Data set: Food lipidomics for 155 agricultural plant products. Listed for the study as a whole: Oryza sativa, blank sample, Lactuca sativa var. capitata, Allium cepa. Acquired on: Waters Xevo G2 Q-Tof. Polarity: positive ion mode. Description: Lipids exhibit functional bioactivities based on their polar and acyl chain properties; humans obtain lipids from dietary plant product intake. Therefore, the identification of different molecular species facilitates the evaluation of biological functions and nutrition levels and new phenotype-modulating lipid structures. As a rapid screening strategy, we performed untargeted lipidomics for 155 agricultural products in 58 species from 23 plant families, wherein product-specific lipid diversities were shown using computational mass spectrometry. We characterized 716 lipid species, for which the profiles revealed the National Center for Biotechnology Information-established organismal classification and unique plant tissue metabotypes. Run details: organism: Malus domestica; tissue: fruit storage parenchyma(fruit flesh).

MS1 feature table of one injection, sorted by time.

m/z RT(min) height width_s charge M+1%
249.206 0.56 9.6e2 6 - -
147.931 0.58 8.0e2 8 - -
171.150 0.76 9.5e2 4 - -
171.149 0.85 9.7e2 4 - -
288.290 0.86 9.2e2 7 - -
147.929 0.94 8.2e2 3 - -
147.932 0.95 9.9e2 5 - -
188.960 1.00 8.1e2 7 - -
171.149 1.01 8.0e2 3 - -
190.958 1.12 7.8e2 9 - -
171.147 1.13 9.4e2 3 - -
190.955 1.16 7.9e2 3 - -
171.149 1.24 1.0e3 14 - -
316.285 1.27 3.0e3 6 1 18
188.958 1.28 1.1e3 2 - -
205.084 1.30 8.3e2 6 - -
149.023 1.30 3.2e3 6 1 14
279.159 1.30 1.3e3 6 - -
147.931 1.31 9.1e2 14 - -
149.930 1.33 7.9e2 10 - -
209.081 1.33 8.1e2 5 - -
190.957 1.40 8.7e2 2 - -
171.153 1.44 8.7e2 2 - -
188.959 1.45 1.2e3 3 - -
318.301 1.52 1.1e4 5 1 22
190.959 1.64 8.7e2 4 - -
147.931 1.67 9.8e2 7 - -
520.332 1.67 8.4e2 2 1 44
520.344 1.70 8.6e2 3 - -
302.306 1.73 8.3e2 3 - -
300.290 1.73 7.9e2 3 - -
300.294 1.74 1.1e3 2 - -
327.335 1.77 1.0e3 2 - -
546.374 1.79 1.3e3 1 - -
532.359 1.80 1.4e3 4 - -
188.957 1.80 8.1e2 5 - -
545.352 1.80 2.0e3 4 - -
487.296 1.81 6.9e3 4 1 29
504.324 1.81 1.1e4 4 1 35
547.361 1.81 1.1e3 4 1 41
532.350 1.85 1.1e3 1 - -
149.931 1.88 1.2e3 4 - -
147.932 1.92 1.2e3 6 - -
496.338 1.94 9.5e2 5 1 19
171.149 1.94 8.6e2 4 - -
190.960 1.97 8.8e2 3 - -
147.935 2.01 7.8e2 3 - -
188.959 2.05 9.8e2 10 - -
147.932 2.07 8.2e2 8 - -
566.380 2.17 1.8e5 5 1 32
588.368 2.17 1.2e3 3 - -
184.075 2.17 1.1e3 6 - -
315.254 2.29 2.7e4 5 1 21
346.296 2.29 8.3e2 4 - -
315.253 2.30 2.5e4 4 1 22
241.181 2.30 3.6e3 3 1 12
301.238 2.30 2.1e3 4 - -
259.192 2.30 1.8e3 4 - -
256.264 2.37 4.9e3 3 1 26
188.961 2.38 8.4e2 11 - -
580.396 2.39 1.0e3 2 - -
171.143 2.48 8.0e2 1 - -
282.279 2.49 8.5e3 3 1 20
149.933 2.55 8.2e2 18 - -
566.372 2.56 1.4e3 2 - -
566.382 2.59 1.6e3 4 - -
271.273 2.59 8.1e2 4 - -
188.959 2.67 9.2e2 3 - -
566.379 2.68 1.2e3 3 - -
149.932 2.69 1.1e3 6 - -
228.198 2.71 1.7e3 3 - -
170.130 2.85 1.1e3 2 - -
171.148 2.85 7.9e2 4 - -
228.195 2.86 1.3e3 3 - -
284.295 2.86 7.8e3 3 1 19
171.152 2.88 1.1e3 3 - -
147.932 2.88 1.1e3 6 - -
600.417 2.93 1.9e3 3 - -
601.421 2.93 1.3e3 4 - -
310.311 2.95 2.8e3 2 1 18
188.960 2.95 8.4e2 2 - -
149.932 2.95 8.5e2 22 - -
190.958 2.99 7.8e2 11 - -
147.932 2.99 9.5e2 9 - -
188.960 3.02 8.5e2 3 - -
436.347 3.04 8.1e2 2 - -
251.126 3.09 1.2e3 3 - -
391.284 3.13 2.5e4 6 1 29
149.024 3.13 7.9e3 6 1 10
279.160 3.13 4.4e3 6 1 14
413.265 3.13 2.0e3 7 - -
209.082 3.13 1.5e3 6 - -
436.344 3.13 1.2e3 5 1 30
167.035 3.13 4.2e3 7 1 9
450.360 3.13 2.3e3 8 - -
251.129 3.13 8.9e2 3 - -
592.460 3.16 1.2e3 5 - -
597.412 3.17 1.8e3 3 1 36
371.316 3.18 2.9e3 4 1 28
593.455 3.18 8.0e2 2 - -
149.934 3.20 8.5e2 6 - -
188.959 3.20 8.8e2 8 - -
149.928 3.23 7.8e2 1 - -
147.932 3.25 1.2e3 8 - -
383.368 3.27 1.7e3 3 - -
585.415 3.27 1.5e3 3 - -
149.933 3.28 7.8e2 3 - -
190.960 3.30 7.8e2 9 - -
392.289 3.32 1.1e3 4 - -
338.342 3.34 2.9e4 4 1 26
675.678 3.35 1.7e3 3 - -
321.317 3.35 1.1e3 6 - -
599.429 3.37 4.0e3 8 1 45
397.383 3.39 5.3e4 5 1 30
1175.870 3.39 2.8e3 5 - -
594.472 3.40 3.2e4 5 1 37
1170.912 3.40 4.1e3 5 1 67
419.317 3.47 1.9e3 10 1 26
149.931 3.48 9.0e2 10 - -
954.616 3.52 3.4e4 3 1 58
959.574 3.52 8.3e3 4 1 59
613.485 3.52 1.4e3 3 - -
968.639 3.52 1.3e3 3 - -
170.130 3.53 8.5e2 11 - -
850.544 3.54 5.2e3 3 1 40
573.487 3.54 3.8e3 3 - -
833.518 3.54 3.6e3 3 1 75
860.545 3.57 1.1e3 3 1 41
876.563 3.57 1.3e3 3 1 37
834.516 3.57 8.4e2 2 - -
188.959 3.58 9.5e2 16 - -
147.932 3.58 9.0e2 18 - -
190.957 3.58 8.7e2 2 - -
778.538 3.62 3.1e3 5 1 38
779.533 3.62 1.9e3 4 - -
338.338 3.63 1.1e3 3 1 37
338.345 3.64 8.5e2 10 - -
745.510 3.65 8.0e2 2 1 47
149.930 3.66 8.9e2 16 - -
754.541 3.66 1.4e3 4 1 40
570.514 3.68 1.3e3 2 - -
732.562 3.68 5.1e3 3 1 44
779.544 3.68 1.2e3 4 - -
171.147 3.68 7.8e2 6 - -
808.560 3.68 1.3e3 3 1 39
852.559 3.70 2.0e4 4 1 46
835.532 3.70 2.0e4 4 1 52
575.503 3.70 2.0e4 4 1 34
956.634 3.70 1.1e4 5 1 41
837.554 3.70 2.7e3 5 1 23
728.536 3.70 8.1e2 7 - -
736.535 3.76 2.2e3 6 - -
806.595 3.76 9.8e2 10 - -
615.500 3.76 8.1e2 8 - -
792.561 3.78 5.3e4 5 1 54
714.551 3.78 4.8e4 5 1 43
696.539 3.78 2.4e4 5 1 40
613.483 3.78 8.6e3 6 1 41
552.498 3.78 4.7e3 8 - -
1429.104 3.78 3.9e3 5 - -
833.589 3.78 3.6e3 5 1 62
797.519 3.78 2.4e3 5 - -
1450.070 3.78 9.1e2 5 - -
427.377 3.80 7.6e3 7 1 20
765.534 3.80 1.8e3 6 - -
780.552 3.83 7.2e4 7 1 49
738.504 3.83 1.0e4 3 1 45
764.543 3.83 5.2e3 5 - -
784.559 3.85 3.4e3 4 1 41
742.537 3.85 3.0e3 6 1 47
688.491 3.85 1.1e3 7 1 50
730.536 3.86 7.7e3 5 1 37
937.585 3.86 5.7e3 3 - -
933.635 3.86 5.3e3 4 - -
728.523 3.86 1.1e3 4 - -
429.372 3.88 1.1e4 8 1 34
768.555 3.88 2.0e3 7 1 60
680.558 3.88 8.1e2 5 - -
698.556 3.90 4.1e3 5 1 57
958.645 3.91 5.9e3 4 1 54
720.535 3.91 1.0e3 4 - -
963.606 3.92 3.8e3 5 1 49
391.286 3.93 1.2e3 6 - -
169.133 3.93 7.8e2 10 - -
391.282 3.94 1.6e3 8 - -
551.503 3.94 1.0e3 4 - -
756.552 3.98 4.4e4 8 1 47
714.506 3.98 8.1e3 6 1 43
715.505 3.98 3.7e3 6 - -
795.582 3.98 3.6e3 4 - -
1566.142 3.99 3.1e3 8 - -
804.553 3.99 2.1e3 11 1 45
1496.063 3.99 8.9e2 6 - -
782.567 4.02 4.5e5 8 1 50
740.521 4.02 1.1e5 7 1 47
1522.087 4.02 8.7e3 6 1 89
840.622 4.02 5.6e3 8 1 55
1564.134 4.02 5.6e3 4 - -
1481.037 4.02 4.8e3 6 - -
744.552 4.02 4.4e3 9 - -
